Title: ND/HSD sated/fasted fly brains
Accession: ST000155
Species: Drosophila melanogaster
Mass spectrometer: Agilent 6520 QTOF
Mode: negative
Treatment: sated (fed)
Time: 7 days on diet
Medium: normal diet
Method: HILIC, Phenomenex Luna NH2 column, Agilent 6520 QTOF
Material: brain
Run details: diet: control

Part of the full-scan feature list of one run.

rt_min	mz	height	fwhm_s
5.38	351.220	8.3e3	27
5.41	879.499	2.8e3	34
5.45	857.519	1.3e5	32
5.45	277.217	4.5e4	25
5.45	1040.041	1.7e4	4
5.51	254.220	2.2e4	28
5.53	855.502	4.0e4	31
5.53	835.531	1.9e4	34
5.55	833.518	4.3e4	31
5.55	293.179	5.3e3	32
5.56	253.217	1.2e5	28
5.58	832.506	1.1e4	32
5.58	853.486	6.5e3	31
5.60	349.205	2.7e3	28
5.61	241.217	9.5e3	28
5.65	831.502	2.2e4	31
5.66	807.502	1.4e4	32
5.68	806.489	3.8e3	29
5.73	808.505	6.7e3	33
5.73	829.486	4.9e3	29
5.85	805.486	7.8e3	30
5.86	324.192	2.3e3	29
5.93	227.202	4.0e5	31
5.93	248.972	6.3e3	164
5.95	323.189	1.1e4	32
5.95	208.934	2.7e3	54
6.11	341.108	4.4e3	120
6.13	225.186	8.5e3	38
6.15	447.133	4.6e3	38
6.20	179.055	5.3e3	62
6.23	742.538	3.6e3	142
6.41	164.070	3.3e3	17
6.50	203.082	3.6e3	33
6.55	164.071	3.5e3	34
6.68	114.056	1.9e4	54
6.71	199.170	1.7e4	38
6.85	379.082	2.5e3	108
7.01	377.085	6.3e3	113
7.61	339.228	5.4e3	19
7.76	171.138	6.7e3	22
8.23	157.123	4.3e4	13
8.26	247.045	2.5e3	52
8.26	210.924	2.3e3	29
8.31	1040.040	1.7e4	4
8.46	247.042	2.9e3	13
8.60	143.107	9.4e3	12
8.61	154.947	1.4e4	225
8.63	172.957	2.1e4	229
8.63	141.017	2.5e3	69
8.63	210.923	2.4e3	35
8.66	175.042	1.6e4	425
8.70	208.934	3.2e3	114
8.73	136.936	3.8e3	157
8.75	247.045	2.4e3	17
8.75	176.045	2.3e3	164
8.78	232.924	5.7e3	105
8.78	267.073	5.6e3	50
8.78	173.957	3.2e3	60
8.83	599.318	4.3e3	10
8.93	597.303	9.2e3	18
8.95	194.938	2.7e3	84
8.96	129.092	2.3e3	19
8.98	598.307	3.0e3	17
9.05	816.573	7.7e3	11
9.08	814.559	1.5e4	11
9.11	595.287	1.9e4	14
9.11	812.543	8.5e3	11
9.15	772.547	3.1e3	11
9.16	596.291	5.5e3	14
9.16	571.285	2.6e3	15
9.18	593.271	7.8e3	12
9.20	810.522	4.9e3	13
9.21	788.540	8.6e4	13
9.23	808.508	1.1e4	13
9.23	594.277	2.3e3	10
9.25	824.482	4.1e3	14
9.26	786.528	2.9e5	13
9.31	806.494	9.1e3	14
9.33	784.513	2.6e5	13
9.33	569.272	1.0e4	18
9.33	182.012	4.4e3	26
9.33	822.468	3.8e3	16
9.33	772.517	2.6e3	13
9.36	804.478	8.7e3	17
9.38	570.276	3.3e3	18
9.40	782.497	2.8e5	14
9.40	820.452	3.5e3	17
9.45	760.511	3.4e4	14
9.45	180.066	1.2e4	27
9.46	780.482	3.1e5	13
9.46	802.462	1.1e4	16
9.46	693.448	2.6e3	13
9.50	758.496	5.8e4	13
9.50	818.437	4.1e3	17
9.51	778.465	1.5e5	12
9.53	800.448	6.8e3	13
9.53	816.423	2.6e3	13
9.55	756.480	5.2e4	12
9.58	754.465	1.9e4	11
9.60	1040.038	1.6e4	4
9.60	734.495	3.2e3	12
9.61	732.480	6.5e3	11
9.61	247.042	3.4e3	18
9.66	730.466	3.5e3	11
9.85	208.934	3.3e3	37
9.88	232.923	7.5e3	101
9.91	286.911	2.9e3	41
9.91	539.137	2.5e3	29
9.93	242.175	1.2e4	16
10.15	628.175	2.8e3	20
10.16	249.023	3.4e3	18
10.16	286.976	3.3e3	17
10.18	271.003	1.2e4	18
10.20	124.007	1.3e5	21
10.20	1041.044	3.3e3	5
10.73	145.061	2.1e4	20
10.76	167.043	4.5e3	23
11.23	665.213	3.3e3	32
11.30	194.939	2.9e3	65
11.33	116.963	4.3e3	52
11.35	176.983	7.6e3	26
11.36	188.939	5.1e3	13
11.36	294.902	2.4e3	12
11.38	246.898	3.1e3	13
11.38	286.897	2.4e3	10
11.38	701.190	2.3e3	12
11.40	352.861	2.8e3	10
11.43	328.981	2.4e3	9
11.45	246.979	4.1e3	25
11.51	154.062	8.9e3	36
11.53	152.938	3.0e3	40
11.55	198.892	2.8e3	28
11.55	222.935	2.3e3	30
11.56	258.847	4.8e3	24
11.56	214.047	3.4e3	13
11.56	345.014	2.9e3	27
11.58	328.983	2.7e3	26
11.60	304.938	2.6e3	25
11.61	316.806	3.2e3	27
11.68	256.851	4.3e3	26
11.68	314.809	2.8e3	24
11.68	320.970	2.4e3	25
11.71	387.024	4.1e3	31
11.71	490.682	2.8e3	22
11.71	432.724	2.6e3	22
11.71	548.639	2.3e3	23
11.73	362.979	2.6e3	11
11.73	492.679	2.5e3	23
11.73	248.837	2.4e3	31
11.80	522.283	3.0e3	13
11.81	723.480	4.6e3	18
11.81	250.834	3.4e3	28
11.90	710.474	2.7e3	25
11.96	792.425	6.0e3	26
11.96	382.720	3.0e3	23
11.98	794.423	7.5e3	27
11.98	620.545	5.7e3	26
11.98	506.626	4.6e3	25
11.98	678.505	4.1e3	26
11.98	798.417	4.0e3	27
11.98	520.268	3.4e3	14
11.98	616.552	3.4e3	27
11.98	738.461	2.4e3	26
11.98	812.393	2.3e3	20
12.03	258.921	1.2e4	28
12.03	444.673	1.2e4	24
12.03	326.759	1.1e4	24
12.03	500.634	9.8e3	24
12.03	622.544	3.8e3	26
12.03	578.562	2.4e3	20
12.03	734.467	2.3e3	27
12.05	955.973	1.4e4	28
12.05	562.587	1.0e4	26
12.05	150.886	8.9e3	31
12.05	618.549	6.1e3	26
12.05	324.762	5.3e3	26
12.05	736.464	3.1e3	28
12.05	154.880	2.9e3	29
12.06	560.590	1.3e4	24
12.06	152.883	8.6e3	29
12.06	446.670	8.1e3	24
12.06	330.753	4.0e3	20
12.06	676.508	3.9e3	27
12.06	448.668	3.5e3	22
12.06	388.711	3.1e3	25
12.06	312.907	2.9e3	28
12.06	680.502	2.8e3	26
12.10	268.800	3.6e4	24
12.10	94.925	1.1e4	33
12.10	442.675	1.1e4	26
12.10	504.628	9.7e3	26
12.10	328.755	8.8e3	23
12.10	440.679	4.4e3	26
12.10	498.637	3.7e3	24
12.10	556.597	2.9e3	22
12.10	566.584	2.5e3	25
12.11	270.797	2.4e4	24
12.11	266.803	2.1e4	26
12.11	92.928	1.7e4	31
12.11	502.631	1.3e4	24
